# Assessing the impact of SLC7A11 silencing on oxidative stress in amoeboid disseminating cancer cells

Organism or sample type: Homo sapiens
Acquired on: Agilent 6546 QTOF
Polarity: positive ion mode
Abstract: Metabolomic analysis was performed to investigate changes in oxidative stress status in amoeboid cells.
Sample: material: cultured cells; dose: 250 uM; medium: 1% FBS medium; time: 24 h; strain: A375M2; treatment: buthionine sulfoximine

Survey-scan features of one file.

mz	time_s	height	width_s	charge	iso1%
656.903	1132	8.0e3	16	-	-
299.218	1132	6.5e3	6	-	-
666.361	1132	5.3e3	21	-	-
343.131	1133	2.6e4	5	1	31
658.880	1133	2.3e4	23	-	-
773.399	1133	1.8e4	5	1	46
381.144	1133	1.6e4	5	1	29
150.026	1133	1.1e4	47	-	-
700.931	1133	9.9e3	11	-	-
723.441	1133	5.9e3	28	-	-
261.087	1133	5.3e3	4	-	-
222.148	1134	3.0e4	6	1	16
678.416	1134	1.9e4	29	2	49
247.072	1134	1.6e4	7	-	-
703.408	1134	1.4e4	32	-	-
166.085	1134	8.0e3	7	-	-
688.377	1134	7.6e3	25	-	-
897.526	1134	5.4e3	7	1	72
747.941	1134	5.1e3	15	-	-
755.389	1135	1.6e4	5	1	52
381.087	1135	1.6e4	6	-	-
105.043	1135	1.5e4	6	-	-
193.100	1135	1.0e4	6	-	-
115.054	1135	1.0e4	6	-	-
602.444	1135	9.5e3	7	-	-
1293.769	1135	6.8e3	24	1	66
484.228	1135	6.3e3	6	-	-
1206.718	1135	6.0e3	26	-	-
895.511	1135	5.9e3	4	-	-
197.153	1135	5.6e3	5	-	-
358.348	1136	2.6e4	26	1	30
397.139	1136	7.6e3	6	-	-
385.377	1137	2.3e4	9	-	-
653.423	1137	1.1e4	31	-	-
757.403	1137	9.4e3	5	1	50
1249.742	1137	8.8e3	24	1	60
805.546	1137	7.8e3	33	-	-
324.325	1137	7.6e3	9	-	-
655.901	1138	1.9e4	31	1	30
556.454	1138	1.8e4	5	-	-
